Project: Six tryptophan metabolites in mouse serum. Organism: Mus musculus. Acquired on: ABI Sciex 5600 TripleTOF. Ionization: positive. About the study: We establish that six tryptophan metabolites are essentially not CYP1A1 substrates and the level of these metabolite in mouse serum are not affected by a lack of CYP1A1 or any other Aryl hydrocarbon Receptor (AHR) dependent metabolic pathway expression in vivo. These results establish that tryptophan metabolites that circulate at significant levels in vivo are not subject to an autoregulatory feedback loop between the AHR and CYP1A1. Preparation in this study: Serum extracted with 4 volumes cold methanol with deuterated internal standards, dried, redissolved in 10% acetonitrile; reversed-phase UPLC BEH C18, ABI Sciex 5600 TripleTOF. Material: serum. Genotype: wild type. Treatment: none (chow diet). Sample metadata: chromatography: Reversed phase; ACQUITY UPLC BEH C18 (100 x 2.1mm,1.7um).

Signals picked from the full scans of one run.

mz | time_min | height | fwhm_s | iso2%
267.0576 | 1.56 | 9.6e3 | 10 | -
202.1792 | 1.56 | 5.2e3 | 8 | -
123.0431 | 1.56 | 3.4e3 | 10 | -
147.0430 | 1.56 | 3.0e3 | 13 | -
229.1540 | 1.56 | 2.5e3 | 16 | -
248.1482 | 1.60 | 6.0e3 | 13 | -
291.1037 | 1.64 | 8.7e3 | 10 | -
267.1335 | 1.64 | 3.8e3 | 13 | -
284.0979 | 1.64 | 2.9e3 | 18 | -
291.0698 | 1.69 | 1.1e4 | 34 | 2
407.9977 | 1.69 | 9.5e3 | 10 | 7
137.0450 | 1.69 | 6.4e3 | 18 | -
101.0227 | 1.69 | 3.7e3 | 13 | -
560.1516 | 1.69 | 3.0e3 | 8 | -
290.9790 | 1.69 | 2.7e3 | 13 | -
307.0441 | 1.69 | 2.5e3 | 10 | -
268.1034 | 1.73 | 6.2e3 | 8 | -
386.1116 | 1.86 | 3.5e3 | 28 | 8
132.1011 | 2.16 | 4.8e4 | 23 | 1
86.0958 | 2.16 | 1.6e4 | 36 | -
155.0811 | 2.25 | 3.9e3 | 10 | -
128.0696 | 2.25 | 2.9e3 | 13 | -
160.0751 | 2.29 | 4.0e4 | 18 | 1
177.1011 | 2.33 | 4.7e3 | 18 | -
307.0831 | 2.46 | 2.3e3 | 16 | -
218.1377 | 2.51 | 3.3e4 | 10 | -
294.1537 | 2.51 | 1.8e4 | 8 | -
285.0819 | 2.51 | 6.9e3 | 8 | -
153.0398 | 2.51 | 5.3e3 | 8 | -
384.1752 | 2.51 | 2.5e3 | 8 | -
276.1430 | 2.55 | 9.2e3 | 8 | -
469.1035 | 2.55 | 3.5e3 | 13 | -
245.1486 | 2.72 | 3.4e3 | 8 | -
311.1224 | 2.85 | 8.2e3 | 8 | -
103.0532 | 2.89 | 5.6e3 | 8 | -
131.0480 | 2.89 | 4.1e3 | 8 | -
149.0575 | 2.89 | 2.9e3 | 10 | -
166.0851 | 2.94 | 1.0e5 | 8 | -
120.0796 | 2.94 | 7.7e4 | 8 | -
188.0669 | 2.94 | 3.3e3 | 10 | -
328.1366 | 3.07 | 5.7e3 | 10 | -
297.1426 | 3.11 | 4.9e3 | 10 | -
334.1319 | 3.20 | 9.5e3 | 8 | -
225.0725 | 3.24 | 5.7e3 | 16 | -
217.1039 | 3.33 | 4.5e3 | 10 | -
406.1618 | 3.41 | 3.2e3 | 10 | -
232.1531 | 3.50 | 8.4e4 | 8 | 2
367.1484 | 3.54 | 6.8e3 | 8 | -
189.0728 | 3.58 | 4.1e4 | 8 | -
146.0590 | 3.58 | 7.6e3 | 13 | -
118.0641 | 3.58 | 4.4e3 | 8 | -
188.0691 | 3.63 | 1.4e5 | 8 | -
205.0960 | 3.63 | 1.2e5 | 8 | -
227.0779 | 3.63 | 4.5e3 | 8 | -
239.0872 | 3.93 | 3.9e3 | 8 | -
195.0803 | 4.10 | 8.1e3 | 10 | -
227.0885 | 4.15 | 4.5e4 | 10 | -
261.1444 | 4.15 | 2.1e4 | 10 | -
169.0856 | 4.15 | 1.4e4 | 8 | -
151.0750 | 4.15 | 8.6e3 | 8 | -
123.0799 | 4.15 | 7.1e3 | 13 | -
187.0958 | 4.15 | 4.1e3 | 10 | -
137.0590 | 4.23 | 2.3e3 | 8 | -
213.0730 | 4.28 | 6.1e3 | 10 | -
173.0801 | 4.28 | 3.1e3 | 16 | -
295.1275 | 4.40 | 1.7e4 | 10 | -
338.0856 | 4.66 | 6.3e3 | 8 | -
321.1646 | 4.66 | 3.1e3 | 10 | -
246.1684 | 4.75 | 1.3e4 | 10 | -
275.1453 | 4.79 | 3.5e3 | 10 | -
285.1328 | 4.84 | 3.0e3 | 10 | -
211.0931 | 4.88 | 3.0e3 | 13 | -
246.1686 | 4.92 | 1.2e4 | 10 | -
144.1010 | 4.92 | 2.4e3 | 8 | -
257.0982 | 4.97 | 6.0e3 | 8 | -
217.1057 | 4.97 | 4.6e3 | 8 | -
599.9462 | 5.10 | 5.9e4 | 8 | -
209.0775 | 5.18 | 1.4e4 | 8 | -
169.0846 | 5.18 | 2.4e3 | 8 | -
227.0883 | 5.27 | 1.8e4 | 8 | -
187.0958 | 5.27 | 9.8e3 | 8 | -
319.1709 | 5.35 | 2.9e3 | 10 | -
241.1033 | 5.40 | 2.8e3 | 8 | -
321.1649 | 5.48 | 1.4e4 | 10 | 2
227.0883 | 5.48 | 1.2e4 | 10 | -
187.0956 | 5.48 | 5.4e3 | 13 | -
216.0621 | 5.48 | 2.6e3 | 13 | -
393.2076 | 5.53 | 3.0e3 | 16 | -
209.0771 | 5.57 | 3.0e4 | 8 | -
123.0794 | 5.57 | 7.3e3 | 8 | -
169.0848 | 5.57 | 4.0e3 | 8 | -
141.0901 | 5.57 | 3.6e3 | 10 | -
151.0745 | 5.57 | 3.2e3 | 8 | -
289.1609 | 5.70 | 3.5e3 | 10 | -
285.1296 | 5.79 | 2.8e4 | 8 | 2
227.1264 | 5.79 | 1.1e4 | 8 | -
245.1369 | 5.79 | 6.6e3 | 8 | -
316.0590 | 5.79 | 3.0e3 | 18 | -
271.1142 | 5.87 | 3.4e3 | 10 | -
821.3657 | 5.92 | 4.2e5 | 8 | -
